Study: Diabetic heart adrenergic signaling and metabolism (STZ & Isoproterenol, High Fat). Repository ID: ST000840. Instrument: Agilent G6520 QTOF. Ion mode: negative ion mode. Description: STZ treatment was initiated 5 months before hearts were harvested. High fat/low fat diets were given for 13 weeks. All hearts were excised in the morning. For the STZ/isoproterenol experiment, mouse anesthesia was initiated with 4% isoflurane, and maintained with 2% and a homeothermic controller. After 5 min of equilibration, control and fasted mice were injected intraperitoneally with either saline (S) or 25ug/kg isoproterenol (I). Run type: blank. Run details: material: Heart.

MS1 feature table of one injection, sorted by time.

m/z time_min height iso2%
1168.528 6.43 1.4e3 -
738.878 6.45 3.4e3 -
217.021 6.45 2.2e3 -
492.888 6.47 5.5e3 -
857.423 6.47 2.3e3 -
693.436 6.47 1.6e3 -
430.360 6.47 1.5e3 -
720.901 6.48 4.1e3 -
844.872 6.48 2.8e3 -
672.907 6.48 2.7e3 -
648.866 6.48 1.8e3 -
745.872 6.48 1.7e3 -
804.812 6.50 1.5e3 -
678.852 6.50 1.5e3 -
128.026 6.52 3.1e3 -
710.800 6.52 2.4e3 -
552.917 6.52 2.4e3 -
494.888 6.52 1.9e3 -
381.960 6.52 1.7e3 -
199.059 6.53 3.1e3 -
714.895 6.53 2.1e3 -
857.417 6.53 2.1e3 -
790.524 6.53 1.8e3 -
681.902 6.53 1.8e3 -
775.414 6.53 1.8e3 -
651.897 6.53 1.7e3 -
896.557 6.53 1.5e3 -
733.883 6.53 1.5e3 -
798.844 6.53 1.5e3 -
760.847 6.53 1.5e3 -
1159.959 6.53 1.4e3 -
550.927 6.55 5.8e3 -
908.854 6.55 2.8e3 -
576.888 6.55 2.2e3 -
315.989 6.55 2.0e3 -
397.988 6.57 2.6e3 -
416.883 6.57 1.9e3 -
988.700 6.57 1.5e3 -
654.464 6.57 1.5e3 -
1014.797 6.57 1.4e3 -
780.854 6.57 1.4e3 -
983.964 6.57 1.4e3 -
693.425 6.57 1.4e3 -
1004.718 6.57 1.4e3 -
670.819 6.58 2.5e3 -
610.880 6.58 1.6e3 -
779.455 6.58 1.5e3 -
346.918 6.58 1.5e3 -
764.842 6.58 1.4e3 -
389.010 6.58 1.4e3 -
950.842 6.60 2.2e3 -
463.959 6.60 2.0e3 -
940.758 6.60 1.7e3 -
647.870 6.60 1.5e3 -
334.035 6.62 3.1e3 -
588.817 6.62 2.5e3 -
820.536 6.62 2.2e3 -
552.016 6.62 2.1e3 -
846.608 6.62 1.6e3 -
860.957 6.62 1.5e3 -
374.027 6.63 4.2e3 -
521.998 6.63 3.4e3 -
164.969 6.63 3.3e3 -
479.989 6.63 2.7e3 -
639.904 6.63 2.3e3 -
210.026 6.63 1.9e3 -
882.745 6.63 1.7e3 -
580.038 6.63 1.6e3 -
369.226 6.63 1.5e3 -
456.027 6.65 2.9e3 -
643.983 6.65 2.8e3 -
482.853 6.65 2.8e3 -
916.791 6.65 2.1e3 -
498.035 6.65 2.0e3 -
698.875 6.65 1.9e3 -
88.035 6.66 4.6e3 -
498.884 6.66 3.5e3 -
561.987 6.66 3.4e3 -
275.996 6.66 3.3e3 -
604.847 6.66 3.3e3 -
715.007 6.66 2.7e3 -
714.904 6.66 2.5e3 -
211.061 6.66 1.5e3 -
828.822 6.66 1.5e3 -
812.839 6.66 1.5e3 -
764.497 6.66 1.5e3 -
1128.685 6.66 1.5e3 -
287.967 6.66 1.4e3 -
439.997 6.68 4.5e3 -
416.036 6.68 3.2e3 -
738.483 6.68 2.3e3 -
845.589 6.68 2.0e3 -
807.931 6.68 2.0e3 -
657.938 6.68 1.8e3 -
668.896 6.68 1.8e3 -
628.818 6.68 1.7e3 -
933.808 6.68 1.5e3 -
749.919 6.68 1.5e3 -
553.991 6.68 1.5e3 -
822.844 6.68 1.4e3 -
688.872 6.68 1.4e3 -
646.854 6.70 5.9e3 -
357.996 6.70 4.9e3 -
526.959 6.70 2.5e3 -
366.040 6.70 2.3e3 -
804.832 6.70 2.0e3 -
252.035 6.70 1.8e3 -
880.835 6.70 1.7e3 -
940.769 6.70 1.7e3 -
1032.831 6.70 1.6e3 -
869.840 6.70 1.5e3 -
824.551 6.70 1.4e3 -
632.920 6.71 4.0e3 -
545.954 6.71 2.4e3 -
585.944 6.71 1.8e3 -
1046.716 6.71 1.5e3 -
655.459 6.71 1.5e3 -
472.001 6.71 1.5e3 -
654.454 6.71 1.4e3 -
446.957 6.71 1.4e3 -
868.874 6.73 4.8e3 -
198.065 6.73 2.2e3 -
610.892 6.73 1.8e3 -
803.887 6.73 1.8e3 -
948.802 6.73 1.7e3 -
794.856 6.73 1.6e3 -
942.811 6.73 1.6e3 -
618.903 6.73 1.5e3 -
775.403 6.73 1.4e3 -
1014.814 6.75 2.1e3 -
171.038 6.75 1.9e3 -
796.883 6.75 1.8e3 -
448.040 6.75 1.7e3 -
1015.803 6.75 1.7e3 -
934.785 6.75 1.5e3 -
367.229 6.76 2.9e3 -
465.121 6.76 2.6e3 -
133.043 6.76 1.9e3 -
945.804 6.76 1.5e3 -
736.863 6.76 1.5e3 -
634.014 6.76 1.4e3 -
844.906 6.78 5.3e3 -
627.946 6.78 3.1e3 -
603.990 6.78 3.0e3 -
538.027 6.78 2.0e3 -
668.913 6.78 1.8e3 -
722.855 6.78 1.7e3 -
569.913 6.78 1.6e3 -
925.572 6.78 1.5e3 -
736.873 6.80 2.0e3 -
842.839 6.80 1.8e3 -
912.815 6.80 1.6e3 -
600.215 6.80 1.5e3 -
315.987 6.80 1.5e3 -
776.781 6.80 1.4e3 -
285.086 6.81 2.9e3 -
712.888 6.81 2.3e3 -
724.878 6.81 1.9e3 -
396.957 6.81 1.8e3 -
616.881 6.81 1.7e3 -
1016.772 6.81 1.5e3 -
612.778 6.81 1.5e3 -
1085.770 6.81 1.5e3 -
969.786 6.81 1.4e3 -
1004.756 6.81 1.4e3 -
627.940 6.83 2.9e3 -
733.890 6.83 2.8e3 -
421.210 6.83 2.1e3 -
610.909 6.83 1.9e3 -
804.853 6.83 1.9e3 -
828.833 6.83 1.9e3 -
910.809 6.83 1.8e3 -
791.915 6.83 1.7e3 -
1104.735 6.83 1.7e3 -
821.868 6.83 1.5e3 -
766.521 6.83 1.5e3 -
999.839 6.83 1.5e3 -
1028.727 6.83 1.4e3 -
866.563 6.85 2.5e3 -
902.897 6.85 2.2e3 -
1008.856 6.85 1.9e3 -
522.846 6.85 1.9e3 -
924.810 6.85 1.8e3 -
1110.713 6.85 1.7e3 -
263.087 6.85 1.6e3 -
734.850 6.85 1.5e3 -
1033.798 6.85 1.5e3 -
242.068 6.85 1.4e3 -
776.793 6.85 1.4e3 -
1028.754 6.85 1.4e3 -
428.004 6.86 3.8e3 -
146.001 6.86 3.6e3 -
752.818 6.86 2.9e3 -
757.869 6.86 2.2e3 -
729.873 6.86 2.0e3 -
1062.748 6.86 1.7e3 -
688.889 6.86 1.6e3 -
666.905 6.86 1.4e3 -
1081.764 6.86 1.4e3 -
458.892 6.88 4.3e3 -
181.057 6.88 3.1e3 -
651.901 6.88 2.8e3 -
369.966 6.88 2.4e3 -
671.890 6.88 2.1e3 -
600.943 6.88 2.0e3 -
1046.732 6.88 1.8e3 -
1003.811 6.88 1.6e3 -
1051.767 6.88 1.6e3 -
1162.763 6.88 1.5e3 -
1100.734 6.88 1.5e3 -
471.012 6.88 1.4e3 -
857.849 6.88 1.4e3 -
130.045 6.90 3.0e3 -
510.007 6.90 2.5e3 -
777.856 6.90 1.9e3 -
1027.787 6.90 1.7e3 -
1062.770 6.90 1.6e3 -
636.000 6.90 1.4e3 -
1133.750 6.90 1.4e3 -
391.272 6.91 5.9e3 -
768.844 6.91 4.6e3 -
834.811 6.91 3.0e3 -
904.830 6.91 2.0e3 -
1040.767 6.91 1.7e3 -
841.929 6.91 1.7e3 -
1006.563 6.91 1.6e3 -
835.839 6.91 1.6e3 -
897.858 6.91 1.5e3 -
407.140 6.91 1.5e3 -
564.854 6.93 4.5e3 -
247.974 6.93 3.4e3 -
924.566 6.93 2.7e3 -
657.955 6.93 2.6e3 -
860.895 6.93 2.4e3 -
465.126 6.93 2.4e3 -
289.047 6.93 1.9e3 -
760.864 6.93 1.8e3 -
581.899 6.93 1.6e3 -
685.967 6.93 1.6e3 -
791.900 6.93 1.5e3 -
934.808 6.93 1.5e3 -
999.822 6.93 1.4e3 -
1080.785 6.95 2.4e3 -
623.892 6.95 2.4e3 -
820.525 6.95 1.8e3 -
683.890 6.95 1.8e3 -
1006.793 6.95 1.6e3 -
758.856 6.95 1.5e3 -
1128.707 6.95 1.5e3 -
928.827 6.95 1.5e3 -
698.900 6.95 1.5e3 -
866.824 6.95 1.5e3 -
965.968 6.95 1.5e3 -
888.843 6.95 1.5e3 -
929.810 6.95 1.4e3 -
392.922 6.96 5.7e3 -
709.920 6.96 3.5e3 -
916.809 6.96 3.2e3 -
330.978 6.96 2.4e3 -
392.275 6.96 1.9e3 -
586.936 6.96 1.8e3 -
765.531 6.96 1.6e3 -
675.876 6.96 1.6e3 -
859.845 6.96 1.6e3 -
852.831 6.96 1.6e3 -
1086.732 6.96 1.5e3 -
717.887 6.96 1.5e3 -
664.874 6.96 1.5e3 -
863.847 6.96 1.5e3 -
976.795 6.96 1.4e3 -
314.955 6.96 1.4e3 -
850.842 6.98 4.5e3 -
932.837 6.98 4.1e3 -
1022.761 6.98 2.5e3 -
1015.819 6.98 2.1e3 -
769.851 6.98 2.0e3 -
871.828 6.98 1.9e3 -
991.854 6.98 1.8e3 -
925.566 6.98 1.7e3 -
951.848 6.98 1.6e3 -
994.793 6.98 1.6e3 -
193.045 6.98 1.5e3 -
596.865 6.98 1.5e3 -
1098.762 6.98 1.5e3 -
740.883 6.98 1.5e3 -
1114.778 6.98 1.5e3 -
946.806 6.98 1.4e3 -
493.975 7.00 5.5e3 -
892.843 7.00 5.3e3 -
580.884 7.00 5.3e3 -
126.994 7.00 4.9e3 -
745.884 7.00 4.0e3 -
663.889 7.00 3.1e3 -
146.006 7.00 2.7e3 -
765.876 7.00 2.1e3 -
818.852 7.00 2.1e3 -
1016.773 7.00 1.8e3 -
999.832 7.00 1.7e3 -
830.851 7.00 1.7e3 -
868.576 7.00 1.6e3 -
768.526 7.00 1.6e3 -
635.905 7.00 1.4e3 -
695.869 7.00 1.4e3 -
844.579 7.01 4.5e3 -
998.799 7.01 3.2e3 -
733.891 7.01 2.7e3 -
874.810 7.01 2.5e3 -
839.855 7.01 2.2e3 -
753.870 7.01 2.2e3 -
760.858 7.01 2.1e3 -
842.843 7.01 2.1e3 -
710.843 7.01 2.1e3 -
815.882 7.01 2.1e3 -
722.874 7.01 1.9e3 -
1186.728 7.01 1.7e3 -
1001.843 7.01 1.6e3 -
846.845 7.01 1.6e3 -
682.941 7.01 1.5e3 -
690.910 7.01 1.4e3 -
686.846 7.03 4.4e3 -
533.967 7.03 3.7e3 -
966.903 7.03 3.2e3 -
827.879 7.03 3.1e3 -
176.036 7.03 3.0e3 -
599.213 7.03 2.7e3 -
909.861 7.03 2.6e3 -
921.837 7.03 2.0e3 -
1104.748 7.03 1.9e3 -
1068.783 7.03 1.9e3 -
729.882 7.03 1.7e3 -
941.813 7.03 1.6e3 -
1003.799 7.03 1.5e3 -
1027.806 7.03 1.5e3 -
1011.784 7.03 1.4e3 -
881.834 7.03 1.4e3 -
599.933 7.05 3.5e3 -
787.879 7.05 2.6e3 -
517.936 7.05 2.6e3 -
659.901 7.05 2.4e3 -
826.566 7.05 2.4e3 -
739.943 7.05 2.1e3 -
845.901 7.05 2.0e3 -
885.893 7.05 2.0e3 -
518.943 7.05 1.8e3 -
922.793 7.05 1.7e3 -
208.061 7.05 1.6e3 -
1058.774 7.05 1.6e3 -
436.943 7.05 1.4e3 -
967.855 7.05 1.4e3 -
99.000 7.06 4.7e3 -
763.470 7.06 2.4e3 -
271.087 7.06 2.2e3 -
627.934 7.06 2.2e3 -
847.858 7.06 1.9e3 -
828.843 7.06 1.9e3 -
912.822 7.06 1.8e3 -
888.834 7.06 1.7e3 -
1044.804 7.06 1.5e3 -
1133.743 7.06 1.5e3 -
946.782 7.06 1.4e3 -
1000.802 7.06 1.4e3 -
590.997 7.08 5.3e3 -
716.890 7.08 3.3e3 -
1014.826 7.08 3.0e3 -
451.971 7.08 2.9e3 -
851.838 7.08 2.6e3 -
1038.794 7.08 2.4e3 -
700.897 7.08 2.1e3 -
734.858 7.08 2.0e3 -
856.872 7.08 1.9e3 -
1138.806 7.08 1.8e3 -
435.936 7.08 1.8e3 -
1096.806 7.08 1.8e3 -
1062.765 7.08 1.7e3 -
876.836 7.08 1.6e3 -
1052.755 7.08 1.6e3 -
784.836 7.08 1.6e3 -
640.890 7.08 1.6e3 -
1097.774 7.08 1.5e3 -
790.582 7.08 1.5e3 -
1033.803 7.08 1.4e3 -
797.005 7.08 1.4e3 -
984.890 7.08 1.4e3 -
778.948 7.10 5.6e3 -
615.957 7.10 4.0e3 -
143.014 7.10 3.7e3 -
681.922 7.10 3.1e3 -
769.856 7.10 2.0e3 -
600.935 7.10 2.0e3 -
852.582 7.10 1.9e3 -
858.783 7.10 1.8e3 -
1039.777 7.10 1.7e3 -
1010.782 7.10 1.7e3 -
706.869 7.10 1.6e3 -
1024.795 7.10 1.5e3 -
690.962 7.10 1.4e3 -
894.839 7.10 1.4e3 -
968.819 7.10 1.4e3 -
721.909 7.11 3.6e3 -
860.909 7.11 2.8e3 -
